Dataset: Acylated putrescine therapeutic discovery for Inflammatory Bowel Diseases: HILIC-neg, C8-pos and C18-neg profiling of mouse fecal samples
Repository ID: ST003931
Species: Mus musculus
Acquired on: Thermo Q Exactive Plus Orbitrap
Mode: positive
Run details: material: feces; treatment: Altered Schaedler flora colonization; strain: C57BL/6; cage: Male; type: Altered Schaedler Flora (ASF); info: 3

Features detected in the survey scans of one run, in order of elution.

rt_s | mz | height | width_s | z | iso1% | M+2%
353 | 558.445 | 1.4e6 | 3 | - | - | -
353 | 707.598 | 1.1e6 | 5 | - | - | -
353 | 421.367 | 6.6e5 | 6 | - | - | -
354 | 815.591 | 7.7e5 | 6 | - | - | -
354 | 399.268 | 5.7e5 | 4 | - | - | -
354 | 444.271 | 7.9e5 | 3 | - | - | -
354 | 547.395 | 5.5e5 | 3 | - | - | -
354 | 314.276 | 3.8e5 | 11 | - | - | -
354 | 359.495 | 4.5e5 | 1 | - | - | -
354 | 767.548 | 3.8e5 | 3 | - | - | -
354 | 755.653 | 3.8e5 | 3 | - | - | -
355 | 229.199 | 5.1e5 | 260 | - | - | -
355 | 766.604 | 5.0e5 | 5 | - | - | -
355 | 745.535 | 4.2e5 | 2 | 2 | 59 | -
355 | 457.282 | 9.1e5 | 9 | - | - | -
355 | 511.255 | 7.7e5 | 5 | - | - | -
355 | 399.326 | 5.7e5 | 3 | - | - | -
355 | 785.668 | 3.0e5 | 2 | - | - | -
355 | 517.272 | 2.9e5 | 3 | - | - | -
355 | 756.651 | 1.4e6 | 5 | 1 | 55 | -
355 | 368.424 | 1.1e6 | 4 | - | - | -
355 | 741.515 | 7.1e5 | 3 | 1 | 52 | -
355 | 782.665 | 5.3e5 | 3 | - | - | -
355 | 561.736 | 5.2e5 | 2 | 3 | 99 | -
355 | 517.710 | 4.7e5 | 3 | - | - | -
355 | 665.498 | 4.1e5 | 4 | - | - | -
355 | 585.744 | 2.7e5 | 2 | - | - | -
356 | 449.284 | 1.3e6 | 5 | - | - | -
356 | 425.303 | 5.5e5 | 4 | - | - | -
356 | 601.437 | 3.9e5 | 2 | - | - | -
356 | 381.263 | 3.8e5 | 3 | - | - | -
356 | 630.787 | 3.4e5 | 2 | - | - | -
356 | 509.349 | 2.9e5 | 2 | - | - | -
356 | 579.242 | 3.4e5 | 3 | - | - | -
357 | 376.322 | 6.2e5 | 2 | - | - | -
357 | 666.000 | 2.9e5 | 3 | - | - | -
357 | 765.600 | 1.2e6 | 4 | - | - | -
357 | 508.346 | 7.4e5 | 5 | - | - | -
357 | 594.412 | 4.3e5 | 4 | - | - | -
357 | 764.604 | 3.0e5 | 3 | - | - | -
357 | 512.258 | 2.9e5 | 3 | - | - | -
357 | 503.034 | 2.5e5 | 2 | 3 | 88 | -
357 | 586.078 | 2.3e5 | 2 | - | - | -
357 | 407.292 | 9.4e5 | 6 | - | - | -
357 | 513.302 | 5.3e5 | 3 | - | - | -
357 | 450.393 | 4.4e5 | 5 | 1 | 35 | -
357 | 421.308 | 3.9e5 | 5 | - | - | -
357 | 430.368 | 3.0e5 | 5 | - | - | -
357 | 616.091 | 2.9e5 | 4 | - | - | -
358 | 557.077 | 2.4e5 | 7 | - | - | -
358 | 745.534 | 3.8e5 | 1 | - | - | -
358 | 432.359 | 3.5e5 | 4 | - | - | -
358 | 813.655 | 2.7e5 | 4 | - | - | -
358 | 572.087 | 2.6e5 | 2 | - | - | -
358 | 464.409 | 4.4e5 | 4 | 1 | 46 | -
359 | 586.429 | 3.6e5 | 2 | - | - | -
359 | 455.349 | 1.0e6 | 5 | 1 | 30 | -
359 | 711.573 | 7.5e5 | 7 | 1 | 46 | -
359 | 330.336 | 3.3e5 | 110 | - | - | -
359 | 664.584 | 3.1e5 | 7 | - | - | -
359 | 616.426 | 2.4e5 | 7 | - | - | -
360 | 595.382 | 7.7e5 | 9 | 1 | 24 | -
361 | 407.312 | 3.3e5 | 6 | - | - | -
361 | 351.288 | 2.7e5 | 4 | 1 | 24 | -
361 | 625.109 | 2.5e5 | 7 | 3 | 104 | -
362 | 610.434 | 3.8e5 | 6 | - | - | -
362 | 596.093 | 4.1e5 | 7 | 3 | 59 | -
362 | 449.337 | 8.1e5 | 4 | 1 | 23 | -
362 | 771.573 | 8.0e5 | 4 | 1 | 50 | -
362 | 429.240 | 4.3e5 | 4 | - | - | -
362 | 288.921 | 2.6e5 | 19 | - | - | -
363 | 279.159 | 5.0e5 | 6 | 1 | 21 | -
363 | 610.769 | 3.0e5 | 7 | - | - | -
363 | 408.308 | 8.7e5 | 33 | - | - | -
363 | 626.462 | 3.2e5 | 4 | - | - | -
363 | 581.418 | 4.1e5 | 8 | 3 | 64 | -
364 | 367.368 | 4.4e5 | 4 | 1 | 22 | -
364 | 595.759 | 4.2e5 | 7 | - | - | -
364 | 425.304 | 4.9e5 | 5 | 1 | 33 | -
364 | 552.067 | 2.9e5 | 7 | - | - | -
365 | 296.219 | 6.9e5 | 19 | - | - | -
365 | 552.402 | 9.7e5 | 5 | 1 | 36 | 7
365 | 581.083 | 4.7e5 | 8 | 1 | 22 | -
365 | 566.743 | 4.0e5 | 6 | - | - | -
366 | 566.408 | 3.7e5 | 7 | - | - | -
366 | 537.058 | 2.9e5 | 6 | - | - | -
366 | 409.311 | 2.5e5 | 31 | - | - | -
366 | 551.733 | 3.1e5 | 7 | - | - | -
366 | 635.126 | 2.8e5 | 6 | 3 | 100 | -
367 | 486.430 | 4.0e5 | 5 | 1 | 38 | -
368 | 511.282 | 6.5e5 | 5 | 1 | 36 | -
368 | 350.305 | 5.5e5 | 4 | 1 | 22 | -
368 | 694.520 | 4.1e5 | 11 | 2 | 84 | -
368 | 570.399 | 2.6e5 | 4 | 1 | 24 | -
368 | 537.392 | 2.5e5 | 7 | - | - | -
368 | 620.451 | 2.9e5 | 6 | - | - | -
368 | 578.441 | 2.5e5 | 6 | 1 | 37 | -
368 | 402.357 | 3.4e5 | 5 | 1 | 24 | -
369 | 393.297 | 6.1e5 | 5 | 1 | 28 | -
369 | 388.342 | 4.2e5 | 4 | 1 | 27 | -
369 | 620.785 | 2.6e5 | 7 | - | - | -
369 | 605.776 | 2.4e5 | 7 | - | - | -
369 | 445.367 | 4.1e5 | 5 | - | - | -
369 | 583.396 | 3.8e5 | 10 | 1 | 41 | -
370 | 464.409 | 1.3e6 | 4 | 1 | 32 | 6
370 | 446.375 | 1.0e6 | 5 | - | - | -
370 | 682.447 | 3.4e5 | 5 | 1 | 42 | -
370 | 376.320 | 3.0e5 | 5 | 1 | 30 | -
370 | 485.339 | 1.2e6 | 4 | 1 | 36 | 6
370 | 591.100 | 2.5e5 | 7 | 3 | 88 | -
370 | 324.326 | 3.5e5 | 4 | 1 | 26 | -
372 | 484.472 | 2.8e5 | 4 | 1 | 28 | -
372 | 644.457 | 2.6e5 | 7 | - | - | -
372 | 395.313 | 1.3e6 | 4 | 1 | 23 | 3
372 | 441.336 | 6.5e5 | 4 | 1 | 33 | -
372 | 373.331 | 4.5e5 | 4 | 1 | 24 | -
372 | 472.378 | 4.3e5 | 4 | 1 | 34 | -
373 | 415.357 | 1.0e6 | 5 | 1 | 29 | -
373 | 437.338 | 5.0e5 | 5 | 1 | 37 | -
373 | 615.440 | 3.8e5 | 8 | - | - | -
373 | 395.367 | 5.0e5 | 5 | 1 | 35 | -
373 | 629.782 | 3.2e5 | 7 | 3 | 105 | -
374 | 600.765 | 3.7e5 | 7 | 3 | 65 | -
374 | 586.090 | 3.0e5 | 7 | - | - | -
374 | 425.304 | 2.8e5 | 5 | 1 | 38 | -
375 | 447.382 | 6.2e5 | 10 | - | - | -
375 | 449.153 | 3.7e5 | 16 | - | - | -
375 | 600.431 | 3.7e5 | 8 | - | - | -
375 | 615.106 | 3.4e5 | 7 | - | - | -
376 | 237.075 | 8.2e5 | 29 | - | - | -
376 | 571.080 | 2.8e5 | 6 | 3 | 100 | -
376 | 238.067 | 3.7e5 | 28 | - | - | -
376 | 585.755 | 3.5e5 | 7 | - | - | -
376 | 654.474 | 2.7e5 | 6 | - | - | -
377 | 417.372 | 9.4e5 | 4 | 1 | 30 | -
377 | 439.354 | 8.5e5 | 3 | 1 | 32 | -
377 | 425.377 | 6.0e5 | 6 | 1 | 35 | -
377 | 629.402 | 4.5e5 | 4 | - | - | -
377 | 278.245 | 4.2e5 | 15 | 1 | 21 | -
377 | 405.299 | 4.1e5 | 8 | 1 | 24 | 77
377 | 399.361 | 3.6e5 | 4 | 1 | 30 | -
377 | 444.367 | 3.0e5 | 3 | - | - | -
377 | 434.399 | 3.0e5 | 4 | 1 | 38 | -
377 | 669.149 | 2.8e5 | 6 | 3 | 86 | -
377 | 459.200 | 2.5e5 | 8 | - | - | -
377 | 391.212 | 8.4e5 | 5 | 1 | 21 | -
377 | 309.278 | 3.4e5 | 3 | 1 | 23 | -
377 | 402.338 | 2.6e5 | 5 | 1 | 26 | -
377 | 306.276 | 9.8e5 | 19 | - | - | -
377 | 383.246 | 5.4e5 | 5 | - | - | -
377 | 326.305 | 3.8e5 | 4 | 1 | 22 | -
377 | 556.404 | 2.6e5 | 9 | 1 | 25 | -
377 | 355.251 | 4.6e5 | 5 | 1 | 23 | -
377 | 256.227 | 3.3e5 | 5 | - | - | -
378 | 329.242 | 1.3e6 | 3 | 1 | 22 | -
378 | 607.496 | 1.0e6 | 3 | 1 | 37 | 10
378 | 629.478 | 7.3e5 | 3 | 1 | 35 | -
378 | 369.230 | 3.0e5 | 5 | 1 | 27 | -
378 | 405.228 | 2.9e5 | 5 | 1 | 20 | -
378 | 397.230 | 2.3e5 | 3 | - | - | -
378 | 323.225 | 7.8e5 | 5 | - | - | -
378 | 352.320 | 4.9e5 | 10 | 1 | 24 | -
378 | 654.809 | 2.9e5 | 6 | 3 | 60 | -
378 | 266.172 | 9.5e5 | 5 | 1 | 14 | -
378 | 432.383 | 2.6e5 | 9 | - | - | -
378 | 556.739 | 2.6e5 | 8 | - | - | -
378 | 640.467 | 2.4e5 | 5 | - | - | -
379 | 444.382 | 5.8e5 | 6 | 1 | 30 | -
379 | 723.541 | 4.9e5 | 9 | 2 | 82 | -
379 | 625.123 | 3.0e5 | 6 | - | - | -
379 | 639.798 | 2.9e5 | 6 | 3 | 94 | -
380 | 360.346 | 2.4e5 | 4 | - | - | -
380 | 343.320 | 6.5e5 | 4 | 1 | 21 | -
380 | 376.378 | 7.4e5 | 4 | 1 | 22 | -
380 | 610.781 | 3.0e5 | 7 | - | - | -
380 | 625.457 | 3.0e5 | 7 | 3 | 71 | -
381 | 711.646 | 4.2e5 | 3 | 1 | 49 | -
381 | 610.447 | 2.9e5 | 7 | 1 | 27 | -
381 | 663.804 | 2.6e5 | 6 | 3 | 99 | -
381 | 580.400 | 7.7e5 | 4 | 1 | 37 | -
381 | 383.291 | 4.6e5 | 4 | 1 | 27 | -
381 | 595.772 | 2.6e5 | 6 | 3 | 106 | -
382 | 383.367 | 1.4e6 | 5 | 1 | 32 | 5
382 | 334.308 | 6.5e5 | 5 | 1 | 23 | -
382 | 343.368 | 2.4e5 | 4 | - | - | -
382 | 465.370 | 3.8e5 | 6 | 1 | 31 | -
383 | 805.449 | 3.2e5 | 5 | 1 | 53 | -
383 | 649.128 | 3.2e5 | 7 | 3 | 93 | -
384 | 488.446 | 1.4e6 | 4 | 1 | 37 | 6
384 | 619.778 | 3.8e5 | 7 | 1 | 22 | -
384 | 415.357 | 3.7e5 | 5 | 1 | 27 | -
385 | 634.453 | 3.8e5 | 8 | 3 | 86 | -
385 | 581.096 | 2.6e5 | 7 | - | - | -
385 | 319.310 | 2.9e5 | 4 | 1 | 25 | -
385 | 441.333 | 2.6e5 | 4 | 1 | 27 | -
386 | 585.430 | 4.0e5 | 4 | 1 | 47 | -
386 | 620.112 | 3.9e5 | 7 | - | - | -
386 | 688.831 | 3.0e5 | 7 | - | - | -
386 | 810.494 | 4.2e5 | 4 | - | - | -
386 | 605.102 | 3.4e5 | 7 | 3 | 116 | -
